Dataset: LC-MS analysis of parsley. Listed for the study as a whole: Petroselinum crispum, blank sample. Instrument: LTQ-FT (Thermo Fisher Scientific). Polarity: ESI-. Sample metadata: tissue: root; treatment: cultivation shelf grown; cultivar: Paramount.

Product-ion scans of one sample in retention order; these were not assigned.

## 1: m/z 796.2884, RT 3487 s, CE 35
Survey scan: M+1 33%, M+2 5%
mz:504.229 int:100 / mz:779.308 int:59 / mz:486.195 int:52 / mz:505.299 int:48 / mz:778.355 int:38 / mz:487.271 int:31 / mz:417.235 int:18 / mz:538.193 int:16 / mz:442.277 int:16 / mz:539.279 int:14 / mz:745.236 int:13 / mz:375.108 int:13 / mz:763.443 int:13 / mz:254.132 int:9

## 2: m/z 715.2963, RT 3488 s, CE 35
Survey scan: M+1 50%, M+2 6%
mz:671.377 int:100 / mz:670.468 int:78 / mz:529.412 int:40 / mz:511.506 int:29 / mz:697.523 int:20 / mz:692.924 int:15 / mz:683.458 int:10 / mz:539.438 int:9 / mz:565.195 int:8 / mz:537.280 int:8 / mz:509.591 int:8 / mz:691.470 int:8 / mz:489.383 int:7 / mz:549.208 int:7

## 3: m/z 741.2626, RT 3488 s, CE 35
mz:697.527 int:100 / mz:696.604 int:65 / mz:723.339 int:56 / mz:679.367 int:27 / mz:722.428 int:25 / mz:705.293 int:13 / mz:468.297 int:9 / mz:449.302 int:8 / mz:467.319 int:8 / mz:447.205 int:8 / mz:678.228 int:8 / mz:568.320 int:7 / mz:254.052 int:7 / mz:272.202 int:7

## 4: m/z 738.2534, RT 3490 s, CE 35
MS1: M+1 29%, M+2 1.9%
mz:696.456 int:100 / mz:722.309 int:60 / mz:447.270 int:24 / mz:721.442 int:23 / mz:678.296 int:19 / mz:403.278 int:12 / mz:705.451 int:11 / mz:704.332 int:11 / mz:306.123 int:10 / mz:640.382 int:10 / mz:272.051 int:9 / mz:467.304 int:9 / mz:622.296 int:9 / mz:706.434 int:9

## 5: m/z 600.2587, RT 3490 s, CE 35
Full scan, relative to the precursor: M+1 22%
mz:306.162 int:100 / mz:582.202 int:12 / mz:272.208 int:9 / mz:254.047 int:6 / mz:288.129 int:5 / mz:564.417 int:3 / mz:581.424 int:2

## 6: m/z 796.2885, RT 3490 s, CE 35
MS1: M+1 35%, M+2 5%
mz:504.135 int:100 / mz:780.319 int:81 / mz:506.244 int:66 / mz:505.289 int:56 / mz:779.368 int:50 / mz:486.318 int:36 / mz:538.237 int:28 / mz:488.236 int:27 / mz:487.206 int:23 / mz:254.170 int:18 / mz:540.134 int:18 / mz:539.273 int:16 / mz:470.226 int:16 / mz:762.467 int:15

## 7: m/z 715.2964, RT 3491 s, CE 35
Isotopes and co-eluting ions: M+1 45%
mz:671.510 int:100 / mz:670.460 int:71 / mz:529.425 int:21 / mz:697.433 int:8 / mz:669.127 int:7 / mz:683.417 int:7 / mz:687.349 int:5 / mz:641.446 int:5 / mz:271.088 int:5 / mz:510.478 int:4 / mz:569.273 int:4 / mz:622.541 int:3 / mz:558.461 int:3 / mz:397.412 int:3

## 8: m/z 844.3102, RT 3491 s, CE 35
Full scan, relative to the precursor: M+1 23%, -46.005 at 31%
mz:826.264 int:100 / mz:794.361 int:40 / mz:676.359 int:6 / mz:538.264 int:6 / mz:812.389 int:4 / mz:504.116 int:3 / mz:824.129 int:3 / mz:675.508 int:2

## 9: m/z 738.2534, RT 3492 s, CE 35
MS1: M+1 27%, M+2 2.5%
mz:721.166 int:100 / mz:447.293 int:37 / mz:403.168 int:33 / mz:639.336 int:31 / mz:306.100 int:28 / mz:695.302 int:27 / mz:703.270 int:27 / mz:621.360 int:26 / mz:709.370 int:16 / mz:307.148 int:15 / mz:705.272 int:14 / mz:432.346 int:12 / mz:369.231 int:11 / mz:481.155 int:11

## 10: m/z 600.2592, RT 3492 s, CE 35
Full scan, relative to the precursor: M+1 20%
mz:306.088 int:100 / mz:582.267 int:17 / mz:272.158 int:6 / mz:288.190 int:4 / mz:253.995 int:2 / mz:179.163 int:2 / mz:564.320 int:2 / mz:541.092 int:2

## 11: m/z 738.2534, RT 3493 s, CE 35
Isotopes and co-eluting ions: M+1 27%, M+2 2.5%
mz:696.295 int:100 / mz:722.314 int:85 / mz:704.305 int:22 / mz:640.203 int:21 / mz:403.341 int:17 / mz:721.385 int:14 / mz:678.488 int:14 / mz:706.312 int:14 / mz:622.312 int:13 / mz:308.101 int:12 / mz:447.236 int:11 / mz:664.371 int:9 / mz:710.204 int:9 / mz:467.308 int:9

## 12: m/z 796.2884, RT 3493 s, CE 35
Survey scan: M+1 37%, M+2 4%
mz:505.212 int:100 / mz:504.166 int:95 / mz:779.304 int:83 / mz:780.278 int:61 / mz:506.350 int:51 / mz:486.247 int:51 / mz:487.269 int:41 / mz:539.292 int:27 / mz:488.162 int:27 / mz:540.219 int:24 / mz:538.244 int:21 / mz:442.127 int:18 / mz:254.147 int:16 / mz:754.420 int:16

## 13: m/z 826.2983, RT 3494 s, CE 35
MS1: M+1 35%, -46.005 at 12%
mz:794.371 int:100 / mz:808.268 int:76 / mz:504.340 int:38 / mz:776.186 int:31 / mz:750.457 int:26 / mz:665.234 int:21 / mz:697.080 int:20 / mz:782.225 int:19 / mz:486.262 int:18 / mz:452.191 int:12 / mz:610.311 int:12 / mz:807.544 int:11 / mz:628.284 int:9 / mz:470.461 int:8

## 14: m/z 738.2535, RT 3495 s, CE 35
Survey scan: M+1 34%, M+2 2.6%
mz:721.257 int:100 / mz:403.285 int:85 / mz:306.185 int:49 / mz:447.255 int:46 / mz:639.307 int:43 / mz:720.468 int:41 / mz:621.279 int:39 / mz:703.318 int:34 / mz:695.368 int:24 / mz:307.135 int:22 / mz:369.298 int:19 / mz:620.304 int:18 / mz:705.304 int:17 / mz:638.382 int:16

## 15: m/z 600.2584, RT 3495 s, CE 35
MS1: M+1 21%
mz:306.115 int:100 / mz:582.205 int:14 / mz:254.155 int:6 / mz:272.214 int:6 / mz:288.021 int:5 / mz:563.788 int:2

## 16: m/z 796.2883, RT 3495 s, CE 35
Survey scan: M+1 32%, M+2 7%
mz:504.313 int:100 / mz:779.299 int:85 / mz:780.361 int:82 / mz:505.298 int:80 / mz:487.239 int:56 / mz:506.207 int:46 / mz:486.200 int:46 / mz:540.229 int:31 / mz:539.215 int:29 / mz:488.327 int:26 / mz:538.346 int:26 / mz:668.367 int:19 / mz:754.491 int:19 / mz:753.357 int:18

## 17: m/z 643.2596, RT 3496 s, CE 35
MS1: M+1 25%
mz:599.307 int:100 / mz:625.382 int:6 / mz:544.928 int:2

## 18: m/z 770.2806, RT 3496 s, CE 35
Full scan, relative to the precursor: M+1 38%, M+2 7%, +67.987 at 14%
mz:636.231 int:100 / mz:306.082 int:29 / mz:560.304 int:17 / mz:754.169 int:12 / mz:622.186 int:9 / mz:740.062 int:8 / mz:672.455 int:4 / mz:604.074 int:4 / mz:288.022 int:3 / mz:618.424 int:3 / mz:654.345 int:3 / mz:728.210 int:3 / mz:545.330 int:2 / mz:564.578 int:2

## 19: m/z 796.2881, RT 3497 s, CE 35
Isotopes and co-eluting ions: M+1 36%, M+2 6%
mz:504.231 int:100 / mz:486.195 int:62 / mz:778.279 int:61 / mz:538.292 int:28 / mz:442.271 int:20 / mz:752.274 int:18 / mz:642.158 int:14 / mz:452.186 int:13 / mz:417.159 int:12 / mz:667.392 int:12 / mz:254.108 int:11 / mz:383.224 int:10 / mz:520.271 int:10 / mz:744.401 int:10

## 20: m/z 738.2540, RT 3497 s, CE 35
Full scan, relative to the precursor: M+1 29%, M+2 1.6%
mz:403.258 int:100 / mz:721.132 int:64 / mz:447.240 int:30 / mz:639.404 int:28 / mz:695.352 int:20 / mz:621.211 int:19 / mz:306.134 int:19 / mz:385.194 int:15 / mz:369.208 int:14 / mz:359.187 int:10 / mz:481.291 int:10 / mz:325.151 int:9 / mz:351.160 int:9 / mz:703.352 int:8

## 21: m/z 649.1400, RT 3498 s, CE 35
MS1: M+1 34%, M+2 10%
mz:605.372 int:100 / mz:631.244 int:12 / mz:603.026 int:9 / mz:375.335 int:7 / mz:272.153 int:7 / mz:621.400 int:5 / mz:604.704 int:5 / mz:355.229 int:4 / mz:334.323 int:3 / mz:368.050 int:3 / mz:254.068 int:3 / mz:556.429 int:3 / mz:627.417 int:2 / mz:639.438 int:2

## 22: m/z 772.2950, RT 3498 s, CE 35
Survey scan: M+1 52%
mz:636.285 int:100 / mz:306.112 int:24 / mz:560.388 int:15 / mz:622.184 int:10 / mz:754.326 int:7 / mz:740.427 int:4 / mz:315.314 int:4 / mz:253.941 int:3 / mz:672.320 int:3 / mz:288.274 int:3 / mz:272.124 int:3 / mz:654.262 int:2 / mz:739.698 int:2

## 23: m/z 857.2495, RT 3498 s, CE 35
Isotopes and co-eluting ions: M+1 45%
mz:813.394 int:100 / mz:812.699 int:18 / mz:838.766 int:7 / mz:761.111 int:3 / mz:641.138 int:3 / mz:797.372 int:2 / mz:709.508 int:2

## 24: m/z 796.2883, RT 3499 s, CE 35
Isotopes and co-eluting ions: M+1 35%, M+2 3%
mz:504.296 int:100 / mz:778.338 int:72 / mz:486.312 int:53 / mz:538.228 int:32 / mz:442.202 int:14 / mz:417.362 int:14 / mz:752.341 int:13 / mz:762.176 int:11 / mz:254.157 int:10 / mz:452.212 int:9 / mz:323.122 int:9 / mz:468.148 int:9 / mz:470.326 int:8 / mz:416.741 int:8

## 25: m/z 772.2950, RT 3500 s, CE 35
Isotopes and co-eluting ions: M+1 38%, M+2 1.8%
mz:636.263 int:100 / mz:306.168 int:29 / mz:560.421 int:15 / mz:622.204 int:5 / mz:315.241 int:5 / mz:740.318 int:4 / mz:754.309 int:3 / mz:288.131 int:3 / mz:654.249 int:2 / mz:604.189 int:2 / mz:618.350 int:2

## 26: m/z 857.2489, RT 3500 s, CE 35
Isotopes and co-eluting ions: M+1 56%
mz:813.280 int:100 / mz:838.198 int:4

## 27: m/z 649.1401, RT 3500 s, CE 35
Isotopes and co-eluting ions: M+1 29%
mz:605.239 int:100 / mz:254.227 int:5 / mz:272.243 int:5 / mz:600.084 int:5 / mz:471.423 int:4 / mz:630.509 int:4 / mz:617.574 int:4 / mz:507.429 int:3 / mz:537.723 int:3 / mz:311.051 int:3 / mz:520.362 int:3 / mz:627.234 int:3 / mz:519.370 int:3 / mz:593.674 int:2

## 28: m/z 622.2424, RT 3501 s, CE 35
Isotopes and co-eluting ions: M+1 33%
mz:306.202 int:100 / mz:604.256 int:95 / mz:315.198 int:37 / mz:254.136 int:34 / mz:272.159 int:30 / mz:468.180 int:28 / mz:349.154 int:27 / mz:288.130 int:21 / mz:328.147 int:15 / mz:578.387 int:12 / mz:363.250 int:12 / mz:493.199 int:10 / mz:562.704 int:7 / mz:287.190 int:7

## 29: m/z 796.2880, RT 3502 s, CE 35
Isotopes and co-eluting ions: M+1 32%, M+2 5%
mz:504.324 int:100 / mz:778.256 int:81 / mz:486.192 int:64 / mz:538.214 int:37 / mz:442.280 int:20 / mz:642.219 int:18 / mz:417.265 int:17 / mz:667.318 int:14 / mz:254.139 int:14 / mz:744.399 int:13 / mz:468.161 int:12 / mz:752.523 int:11 / mz:375.225 int:11 / mz:452.258 int:10

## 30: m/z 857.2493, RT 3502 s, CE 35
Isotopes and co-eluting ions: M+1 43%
mz:813.389 int:100 / mz:812.318 int:6 / mz:834.132 int:2

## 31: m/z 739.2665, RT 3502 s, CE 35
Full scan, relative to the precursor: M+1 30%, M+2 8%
mz:403.252 int:100 / mz:404.292 int:97 / mz:696.327 int:75 / mz:722.390 int:60 / mz:448.206 int:23 / mz:482.141 int:19 / mz:447.162 int:18 / mz:385.322 int:12 / mz:370.142 int:11 / mz:359.176 int:10 / mz:351.325 int:10 / mz:678.423 int:9 / mz:369.271 int:9 / mz:640.315 int:9

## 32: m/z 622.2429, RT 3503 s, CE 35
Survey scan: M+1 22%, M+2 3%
mz:306.087 int:100 / mz:604.323 int:100 / mz:272.080 int:36 / mz:315.114 int:25 / mz:349.288 int:24 / mz:254.158 int:19 / mz:288.089 int:13 / mz:468.270 int:11 / mz:363.294 int:10 / mz:328.144 int:9 / mz:586.206 int:9 / mz:493.112 int:6 / mz:179.087 int:5 / mz:577.691 int:4

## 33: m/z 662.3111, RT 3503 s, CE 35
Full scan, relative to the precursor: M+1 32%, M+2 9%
mz:272.144 int:100 / mz:389.297 int:45 / mz:630.501 int:40 / mz:629.799 int:20 / mz:254.154 int:18 / mz:644.413 int:9 / mz:210.079 int:6 / mz:306.200 int:4 / mz:612.377 int:4 / mz:643.769 int:4 / mz:602.488 int:3 / mz:505.353 int:3 / mz:533.363 int:3 / mz:618.450 int:3

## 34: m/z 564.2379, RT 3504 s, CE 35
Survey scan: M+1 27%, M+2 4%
mz:420.331 int:100 / mz:546.168 int:36 / mz:272.200 int:29 / mz:306.132 int:25 / mz:268.152 int:22 / mz:270.063 int:21 / mz:269.187 int:20 / mz:254.069 int:16 / mz:291.163 int:13 / mz:502.351 int:12 / mz:520.362 int:11 / mz:486.454 int:11 / mz:530.250 int:9 / mz:350.230 int:9

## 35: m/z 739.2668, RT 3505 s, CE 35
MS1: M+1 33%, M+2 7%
mz:403.208 int:100 / mz:404.292 int:67 / mz:696.441 int:35 / mz:447.176 int:30 / mz:722.290 int:28 / mz:448.209 int:26 / mz:385.165 int:14 / mz:369.240 int:14 / mz:359.241 int:12 / mz:678.470 int:10 / mz:481.239 int:9 / mz:482.248 int:9 / mz:325.313 int:8 / mz:370.337 int:8

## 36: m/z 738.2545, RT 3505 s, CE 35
mz:720.197 int:100 / mz:306.154 int:38 / mz:638.297 int:32 / mz:620.284 int:31 / mz:708.256 int:22 / mz:702.261 int:21 / mz:465.384 int:10 / mz:562.381 int:9 / mz:694.359 int:9 / mz:431.234 int:9 / mz:676.305 int:6 / mz:690.251 int:6 / mz:530.294 int:6 / mz:479.110 int:6

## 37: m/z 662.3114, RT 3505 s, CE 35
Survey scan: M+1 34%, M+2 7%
mz:272.181 int:100 / mz:389.267 int:36 / mz:630.352 int:34 / mz:254.108 int:27 / mz:629.440 int:12 / mz:306.154 int:8 / mz:644.353 int:7 / mz:210.182 int:4 / mz:533.183 int:3 / mz:643.621 int:3 / mz:612.535 int:3 / mz:618.473 int:2

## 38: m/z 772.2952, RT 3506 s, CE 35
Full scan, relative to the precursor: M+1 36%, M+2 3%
mz:637.312 int:100 / mz:636.359 int:51 / mz:306.155 int:39 / mz:561.326 int:23 / mz:307.178 int:17 / mz:623.276 int:15 / mz:560.305 int:11 / mz:755.310 int:10 / mz:587.201 int:7 / mz:605.229 int:6 / mz:315.302 int:6 / mz:545.366 int:5 / mz:622.385 int:5 / mz:731.315 int:4

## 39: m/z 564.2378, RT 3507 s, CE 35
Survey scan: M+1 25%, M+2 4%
mz:420.227 int:100 / mz:546.311 int:33 / mz:306.189 int:32 / mz:272.060 int:32 / mz:268.155 int:20 / mz:254.139 int:15 / mz:291.303 int:13 / mz:270.137 int:13 / mz:502.282 int:11 / mz:486.218 int:11 / mz:530.368 int:11 / mz:350.224 int:10 / mz:358.404 int:8 / mz:269.145 int:7

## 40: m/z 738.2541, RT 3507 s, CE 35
mz:720.361 int:100 / mz:306.172 int:40 / mz:638.319 int:34 / mz:702.347 int:33 / mz:620.417 int:21 / mz:465.417 int:18 / mz:708.154 int:17 / mz:562.207 int:13 / mz:530.324 int:12 / mz:719.673 int:11 / mz:678.054 int:11 / mz:690.237 int:10 / mz:431.337 int:10 / mz:693.435 int:9

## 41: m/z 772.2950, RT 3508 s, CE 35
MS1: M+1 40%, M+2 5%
mz:637.300 int:100 / mz:306.140 int:24 / mz:561.326 int:23 / mz:636.254 int:19 / mz:307.132 int:8 / mz:605.437 int:7 / mz:755.283 int:7 / mz:545.303 int:5 / mz:604.704 int:5 / mz:560.243 int:5 / mz:587.399 int:5 / mz:623.487 int:4 / mz:619.310 int:4 / mz:731.410 int:4

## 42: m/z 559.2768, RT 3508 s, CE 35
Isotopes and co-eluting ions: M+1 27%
mz:515.332 int:100 / mz:473.360 int:32

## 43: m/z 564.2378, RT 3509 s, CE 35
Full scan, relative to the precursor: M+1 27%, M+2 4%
mz:420.251 int:100 / mz:546.321 int:36 / mz:272.201 int:35 / mz:306.162 int:26 / mz:268.154 int:25 / mz:530.395 int:15 / mz:502.334 int:15 / mz:486.410 int:14 / mz:253.987 int:11 / mz:291.250 int:11 / mz:270.115 int:9 / mz:269.159 int:9 / mz:350.232 int:9 / mz:520.224 int:8

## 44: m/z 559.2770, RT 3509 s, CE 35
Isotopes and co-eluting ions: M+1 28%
mz:515.319 int:100 / mz:473.323 int:37

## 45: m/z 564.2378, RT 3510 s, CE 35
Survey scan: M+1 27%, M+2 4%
mz:421.223 int:100 / mz:420.193 int:64 / mz:547.332 int:50 / mz:272.184 int:26 / mz:306.124 int:24 / mz:268.079 int:20 / mz:269.061 int:17 / mz:254.061 int:14 / mz:531.240 int:14 / mz:546.258 int:14 / mz:521.426 int:13 / mz:273.143 int:13 / mz:503.474 int:13 / mz:307.198 int:10

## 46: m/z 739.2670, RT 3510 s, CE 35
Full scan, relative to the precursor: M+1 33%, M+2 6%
mz:403.187 int:100 / mz:404.231 int:64 / mz:405.274 int:60 / mz:447.169 int:31 / mz:448.273 int:30 / mz:723.288 int:26 / mz:449.277 int:24 / mz:722.217 int:16 / mz:385.146 int:16 / mz:697.400 int:16 / mz:483.319 int:13 / mz:359.114 int:11 / mz:370.201 int:11 / mz:369.284 int:11

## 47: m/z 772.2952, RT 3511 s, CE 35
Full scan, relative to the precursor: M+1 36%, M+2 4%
mz:637.331 int:100 / mz:636.442 int:26 / mz:306.123 int:25 / mz:561.302 int:22 / mz:307.138 int:12 / mz:623.334 int:11 / mz:755.286 int:9 / mz:545.225 int:9 / mz:587.194 int:6 / mz:741.192 int:6 / mz:729.417 int:5 / mz:605.310 int:5 / mz:560.614 int:5 / mz:563.313 int:5

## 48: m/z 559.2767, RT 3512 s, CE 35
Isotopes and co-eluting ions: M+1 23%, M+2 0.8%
mz:515.327 int:100 / mz:473.396 int:35

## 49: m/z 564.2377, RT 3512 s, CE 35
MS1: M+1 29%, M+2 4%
mz:421.284 int:100 / mz:420.275 int:82 / mz:547.282 int:41 / mz:272.133 int:31 / mz:306.330 int:27 / mz:546.365 int:20 / mz:268.053 int:19 / mz:254.119 int:17 / mz:269.146 int:14 / mz:520.940 int:13 / mz:291.213 int:13 / mz:226.143 int:11 / mz:503.360 int:11 / mz:273.196 int:11

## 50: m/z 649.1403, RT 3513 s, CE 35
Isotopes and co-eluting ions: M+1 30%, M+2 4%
mz:605.231 int:100 / mz:272.060 int:10 / mz:630.440 int:7 / mz:449.186 int:7 / mz:603.438 int:7 / mz:631.220 int:6 / mz:604.355 int:6 / mz:581.312 int:5 / mz:561.621 int:5 / mz:386.146 int:4 / mz:551.381 int:4 / mz:482.531 int:4 / mz:503.112 int:3 / mz:197.123 int:3

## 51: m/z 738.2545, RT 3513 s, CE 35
mz:720.382 int:100 / mz:638.300 int:32 / mz:306.159 int:25 / mz:620.297 int:22 / mz:702.250 int:21 / mz:719.653 int:19 / mz:562.141 int:18 / mz:564.369 int:17 / mz:708.213 int:13 / mz:465.381 int:10 / mz:413.354 int:8 / mz:678.333 int:7 / mz:706.389 int:7 / mz:690.431 int:7

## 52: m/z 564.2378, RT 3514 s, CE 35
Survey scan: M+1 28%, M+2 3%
mz:421.307 int:100 / mz:420.240 int:77 / mz:547.348 int:55 / mz:272.130 int:40 / mz:521.271 int:25 / mz:306.133 int:25 / mz:273.186 int:20 / mz:546.195 int:19 / mz:268.118 int:18 / mz:254.042 int:17 / mz:269.071 int:15 / mz:503.342 int:15 / mz:307.177 int:12 / mz:291.285 int:12

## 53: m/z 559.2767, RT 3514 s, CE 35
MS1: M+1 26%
mz:516.364 int:100 / mz:474.299 int:31 / mz:515.451 int:13 / mz:473.484 int:8 / mz:472.532 int:3

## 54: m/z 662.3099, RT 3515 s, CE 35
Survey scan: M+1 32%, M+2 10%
mz:272.166 int:100 / mz:389.348 int:37 / mz:254.071 int:16 / mz:306.020 int:11 / mz:630.386 int:7 / mz:644.081 int:4 / mz:441.174 int:4 / mz:615.873 int:4 / mz:618.536 int:3 / mz:426.375 int:3

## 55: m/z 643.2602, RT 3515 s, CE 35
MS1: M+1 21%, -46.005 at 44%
mz:599.330 int:100 / mz:553.335 int:6 / mz:597.357 int:3

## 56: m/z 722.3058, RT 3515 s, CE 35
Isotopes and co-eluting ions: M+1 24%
mz:704.287 int:100 / mz:306.250 int:78 / mz:678.358 int:59 / mz:676.207 int:57 / mz:662.148 int:22 / mz:677.312 int:21 / mz:700.065 int:21 / mz:662.765 int:20 / mz:502.341 int:19 / mz:580.262 int:17 / mz:476.357 int:16 / mz:422.024 int:12 / mz:593.364 int:11 / mz:686.123 int:11

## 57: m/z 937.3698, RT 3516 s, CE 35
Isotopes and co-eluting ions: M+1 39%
mz:664.257 int:100 / mz:808.375 int:25 / mz:391.341 int:17 / mz:272.105 int:14 / mz:919.339 int:13 / mz:630.241 int:9 / mz:306.071 int:8 / mz:357.345 int:2 / mz:660.358 int:2

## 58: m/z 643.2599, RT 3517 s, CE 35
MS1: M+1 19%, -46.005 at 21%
mz:599.303 int:100 / mz:553.390 int:4 / mz:513.596 int:2

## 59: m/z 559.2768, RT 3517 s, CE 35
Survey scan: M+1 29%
mz:516.341 int:100 / mz:474.327 int:30 / mz:515.369 int:11 / mz:473.548 int:7 / mz:472.578 int:2

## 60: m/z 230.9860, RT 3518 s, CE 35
mz:213.130 int:100 / mz:187.041 int:36 / mz:184.925 int:28 / mz:171.061 int:11 / mz:215.943 int:9 / mz:130.929 int:8 / mz:87.011 int:5 / mz:203.092 int:5 / mz:159.016 int:4 / mz:214.216 int:3 / mz:170.050 int:2
